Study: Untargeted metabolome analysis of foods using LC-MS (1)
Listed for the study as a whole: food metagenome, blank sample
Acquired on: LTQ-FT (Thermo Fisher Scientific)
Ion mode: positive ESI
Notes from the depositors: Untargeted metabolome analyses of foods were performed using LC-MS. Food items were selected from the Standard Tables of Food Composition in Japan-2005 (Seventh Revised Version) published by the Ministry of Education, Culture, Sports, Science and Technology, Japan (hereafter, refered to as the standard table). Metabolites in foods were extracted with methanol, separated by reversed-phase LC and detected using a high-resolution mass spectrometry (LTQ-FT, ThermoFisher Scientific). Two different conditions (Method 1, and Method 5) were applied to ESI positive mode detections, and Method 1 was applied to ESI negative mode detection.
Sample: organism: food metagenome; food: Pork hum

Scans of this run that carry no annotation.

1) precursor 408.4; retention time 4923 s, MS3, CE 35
115.8: 83
163.0: 31
212.0: 36
251.2: 37
275.3: 100
293.0: 63
293.6: 17
310.4: 56
320.3: 15
362.2: 70
380.5: 10
390.3: 71

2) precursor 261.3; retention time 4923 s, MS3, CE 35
135.0: 12
137.2: 5
145.1: 4
149.2: 9
153.2: 4
159.1: 4
161.1: 9
163.2: 29
173.2: 11
175.1: 4
187.2: 4
201.3: 4
233.3: 15
243.3: 100

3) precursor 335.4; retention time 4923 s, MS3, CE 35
119.0: 15
147.1: 14
159.3: 13
161.3: 18
163.3: 17
201.4: 33
215.0: 12
243.3: 47
261.3: 29
291.5: 17
299.4: 20
305.4: 14
307.5: 14
317.3: 100

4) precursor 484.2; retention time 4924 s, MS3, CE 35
189.2: 4
199.3: 9
220.3: 3
245.4: 3
259.3: 5
269.5: 11
287.4: 17
353.3: 6
371.4: 2
375.2: 4
441.3: 100
466.2: 7

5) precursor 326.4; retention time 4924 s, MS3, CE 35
112.8: 100

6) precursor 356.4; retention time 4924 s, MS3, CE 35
102.0: 2
105.9: 3
118.1: 2
153.0: 8
280.4: 4
312.5: 6
327.4: 5
338.5: 100

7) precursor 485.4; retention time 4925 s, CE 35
158.0: 2
408.4: 28
426.4: 100

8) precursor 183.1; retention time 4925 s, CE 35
128.9: 12
146.9: 51
165.0: 100

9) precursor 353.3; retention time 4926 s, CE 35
148.9: 2
163.1: 4
177.2: 5
186.9: 2
243.2: 29
245.1: 3
261.3: 100
263.3: 12
279.2: 4
317.3: 3
335.3: 36

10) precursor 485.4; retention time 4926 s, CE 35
158.0: 6
310.4: 2
328.4: 3
408.5: 29
409.5: 28
426.5: 100
427.5: 83
468.6: 3

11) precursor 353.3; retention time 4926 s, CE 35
122.2: 3
163.1: 3
178.2: 5
234.1: 4
243.2: 8
244.3: 35
261.3: 34
262.3: 100
264.3: 15
313.2: 14
318.3: 7
335.4: 7
336.3: 48
337.4: 6

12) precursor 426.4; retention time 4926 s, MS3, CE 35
140.0: 2
158.0: 58
251.3: 6
293.2: 4
310.3: 16
328.3: 18
408.5: 100

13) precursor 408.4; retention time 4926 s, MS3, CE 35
116.0: 15
275.5: 13
362.6: 12
380.5: 100

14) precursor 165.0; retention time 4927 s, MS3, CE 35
111.0: 3
128.9: 19
146.9: 100

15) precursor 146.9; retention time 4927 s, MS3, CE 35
69.0: 100
128.9: 13

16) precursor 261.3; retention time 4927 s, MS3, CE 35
93.1: 2
105.2: 2
131.0: 4
144.9: 3
149.1: 4
161.0: 5
163.1: 13
166.9: 7
172.9: 4
175.2: 3
177.2: 2
215.2: 2
219.2: 2
243.3: 100

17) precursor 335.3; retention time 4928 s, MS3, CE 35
105.0: 16
145.0: 8
149.0: 15
177.2: 8
187.2: 12
243.2: 42
245.0: 11
249.3: 14
261.2: 46
275.4: 30
281.3: 13
291.1: 13
305.1: 8
317.3: 100

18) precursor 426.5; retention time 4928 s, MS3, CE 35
121.2: 2
158.0: 67
159.1: 8
293.2: 2
310.3: 8
311.4: 8
328.3: 9
408.5: 100
409.5: 4

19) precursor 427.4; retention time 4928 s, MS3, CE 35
158.1: 61
159.1: 30
311.5: 17
328.4: 7
329.3: 41
381.3: 6
391.3: 4
399.2: 2
409.5: 100

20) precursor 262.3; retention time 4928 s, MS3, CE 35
131.2: 10
132.2: 6
135.1: 12
145.9: 8
150.0: 6
154.1: 10
164.1: 22
176.2: 25
186.4: 13
191.0: 9
244.1: 100

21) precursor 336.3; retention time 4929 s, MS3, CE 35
131.1: 7
135.8: 13
151.0: 12
188.1: 34
196.1: 15
208.0: 9
220.3: 17
223.2: 8
244.3: 100
246.5: 13
261.4: 23
262.4: 52
280.4: 8
308.2: 6

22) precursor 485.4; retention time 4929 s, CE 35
158.0: 2
408.4: 26
426.4: 100
467.4: 3

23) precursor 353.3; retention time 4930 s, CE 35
163.1: 3
177.1: 4
233.3: 2
243.2: 33
245.2: 5
261.2: 100
263.3: 12
279.3: 3
317.2: 3
335.4: 34

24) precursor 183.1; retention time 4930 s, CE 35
129.0: 10
146.8: 53
165.0: 100

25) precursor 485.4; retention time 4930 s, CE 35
158.0: 2
408.4: 33
409.4: 19
426.4: 100
427.4: 54
468.5: 2

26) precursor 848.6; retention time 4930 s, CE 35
277.3: 6
562.7: 5
588.7: 16
686.4: 14
691.6: 16
713.0: 11
776.5: 26
812.2: 100
813.5: 7
829.9: 36
830.6: 90
831.3: 25

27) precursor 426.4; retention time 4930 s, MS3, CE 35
130.2: 5
147.2: 2
158.0: 84
213.1: 24
257.3: 3
310.1: 18
328.4: 12
380.1: 3
398.2: 8
408.5: 100

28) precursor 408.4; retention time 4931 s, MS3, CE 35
116.0: 35
293.2: 7
310.3: 55
335.2: 17
347.3: 6
362.3: 100
380.2: 25
390.5: 43

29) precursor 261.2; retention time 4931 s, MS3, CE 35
131.1: 5
135.1: 5
145.1: 4
149.1: 4
159.1: 4
161.1: 7
163.1: 14
173.0: 6
177.1: 5
187.2: 6
201.1: 5
215.2: 4
233.3: 6
243.2: 100

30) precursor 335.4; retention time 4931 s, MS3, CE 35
121.0: 21
133.0: 11
163.1: 31
169.2: 9
173.2: 11
178.9: 6
187.4: 11
197.1: 8
223.4: 8
243.0: 100
259.1: 13
261.4: 20
277.6: 12
317.3: 73

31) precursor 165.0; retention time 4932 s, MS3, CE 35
68.9: 4
129.0: 17
147.0: 100

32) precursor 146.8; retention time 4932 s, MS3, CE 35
68.9: 100
111.1: 5
129.0: 13
138.1: 10

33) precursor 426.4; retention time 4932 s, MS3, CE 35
157.8: 83
263.4: 17
275.2: 52
293.4: 18
310.8: 91
328.3: 26
408.4: 100

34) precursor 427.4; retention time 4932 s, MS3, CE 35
158.0: 100
159.0: 34
311.2: 16
328.5: 13
329.6: 26
409.3: 45

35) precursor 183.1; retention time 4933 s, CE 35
128.9: 10
146.9: 48
164.9: 100

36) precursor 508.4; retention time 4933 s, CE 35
166.2: 3
181.0: 30
184.0: 8
240.2: 100
305.0: 10
325.3: 4
345.9: 9
354.6: 18
448.4: 3
449.3: 6
462.3: 6
476.4: 44
480.4: 9
490.7: 11

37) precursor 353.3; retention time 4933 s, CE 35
163.0: 3
243.1: 15
244.2: 38
246.1: 4
261.2: 46
262.2: 100
263.2: 4
264.2: 9
279.7: 3
313.3: 5
318.2: 8
335.4: 10
336.3: 49
337.1: 2

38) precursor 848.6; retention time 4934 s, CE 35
417.4: 4
476.4: 2
588.7: 3
729.4: 3
742.7: 9
767.8: 6
773.4: 5
776.8: 8
793.9: 4
812.6: 14
829.2: 6
830.5: 100
831.2: 14

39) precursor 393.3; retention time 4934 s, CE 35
148.9: 7
151.2: 7
183.9: 27
201.3: 13
211.4: 8
281.3: 19
295.3: 7
309.1: 10
317.5: 18
335.2: 11
353.3: 9
361.2: 13
365.5: 13
375.4: 100

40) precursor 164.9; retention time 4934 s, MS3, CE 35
69.0: 2
83.0: 2
129.0: 21
146.9: 100

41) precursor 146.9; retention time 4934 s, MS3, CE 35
68.9: 100
94.2: 9
110.9: 10
129.0: 55

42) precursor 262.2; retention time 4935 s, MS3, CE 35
96.7: 3
126.3: 5
146.9: 3
154.0: 3
162.1: 4
164.1: 16
173.2: 4
174.2: 3
176.1: 4
178.0: 4
187.5: 3
188.2: 5
234.4: 7
244.2: 100

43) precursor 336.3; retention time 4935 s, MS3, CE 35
146.1: 11
150.0: 10
188.1: 16
234.1: 8
236.4: 10
243.4: 13
244.3: 100
248.6: 9
262.3: 73
274.1: 13
292.3: 13
294.2: 8
318.4: 92
336.5: 8

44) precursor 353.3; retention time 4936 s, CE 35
163.1: 2
165.1: 3
177.0: 3
243.1: 9
244.3: 38
261.3: 29
262.2: 100
264.2: 18
279.5: 2
280.4: 3
313.1: 2
318.5: 2
335.7: 5
336.4: 35

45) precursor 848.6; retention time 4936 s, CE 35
729.6: 32
730.4: 16
758.9: 53
786.7: 40
812.8: 29
813.6: 17
830.5: 100

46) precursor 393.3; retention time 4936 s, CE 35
184.3: 41
193.8: 18
265.1: 6
278.9: 5
281.3: 11
284.5: 11
292.7: 4
293.4: 3
295.6: 11
316.2: 19
344.2: 15
372.6: 9
375.3: 100
376.5: 9

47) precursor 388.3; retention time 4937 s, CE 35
190.1: 9
213.8: 12
275.4: 31
287.7: 11
296.9: 37
297.5: 31
312.3: 21
328.4: 20
339.2: 14
352.3: 11
353.2: 100
357.0: 16
370.2: 57
371.2: 55

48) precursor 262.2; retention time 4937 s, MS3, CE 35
107.1: 4
148.1: 8
150.2: 6
161.0: 7
162.1: 4
164.1: 14
174.1: 10
175.3: 5
187.2: 13
188.3: 4
218.1: 6
234.2: 10
244.3: 100
253.6: 4

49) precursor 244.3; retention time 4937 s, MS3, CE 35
106.1: 9
133.0: 14
145.6: 29
148.1: 7
148.9: 7
160.3: 16
162.2: 25
173.2: 36
174.0: 100
175.2: 9
175.9: 8
178.4: 8
186.1: 21
188.1: 43

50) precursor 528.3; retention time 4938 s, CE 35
187.2: 2
313.3: 4
356.5: 3
387.3: 70
463.4: 3
467.3: 3
485.4: 3
510.3: 100

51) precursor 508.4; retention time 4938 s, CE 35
181.0: 48
184.2: 18
240.1: 100
261.0: 46
272.2: 8
353.5: 5
404.5: 4
434.5: 10
435.2: 8
472.1: 15
476.6: 8
477.5: 5
488.8: 4
493.9: 8

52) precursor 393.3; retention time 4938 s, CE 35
184.0: 24
213.1: 5
214.8: 5
279.3: 11
281.2: 12
299.5: 4
301.7: 7
304.0: 9
335.0: 6
344.4: 6
347.1: 8
351.4: 9
375.3: 100
376.2: 7

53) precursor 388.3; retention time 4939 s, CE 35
202.5: 33
237.2: 36
280.4: 24
284.3: 32
288.0: 25
296.5: 82
300.0: 12
321.5: 14
339.2: 38
342.1: 26
352.2: 21
353.1: 88
370.4: 51
371.3: 100

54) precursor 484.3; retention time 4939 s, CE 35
296.2: 7
341.2: 4
353.3: 5
371.2: 4
407.4: 4
422.3: 4
423.4: 12
425.6: 7
426.5: 12
438.6: 3
442.8: 6
448.2: 5
449.2: 4
466.2: 100

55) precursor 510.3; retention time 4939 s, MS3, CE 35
133.6: 9
155.0: 28
173.2: 8
215.4: 21
217.3: 12
245.1: 12
313.3: 100
356.5: 46
357.5: 7
397.2: 33
408.5: 9
435.4: 14
467.3: 77

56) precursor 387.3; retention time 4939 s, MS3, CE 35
120.8: 23
157.0: 5
159.2: 17
180.6: 8
269.7: 23
295.3: 38
313.4: 100
351.4: 18

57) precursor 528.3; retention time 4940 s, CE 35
313.4: 8
366.8: 3
387.3: 38
467.3: 4
510.2: 100

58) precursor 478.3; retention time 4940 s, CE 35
263.3: 2
337.4: 46
365.0: 5
460.3: 100

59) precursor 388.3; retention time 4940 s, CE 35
126.6: 40
160.2: 49
236.5: 35
247.2: 21
253.0: 18
267.0: 14
275.3: 46
302.8: 24
335.8: 26
350.4: 18
353.2: 35
357.2: 54
370.3: 100

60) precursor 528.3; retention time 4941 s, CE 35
218.3: 4
262.9: 2
296.2: 4
313.5: 2
387.3: 15
388.5: 45
430.6: 6
436.6: 2
468.3: 10
486.3: 2
510.3: 19
511.3: 100
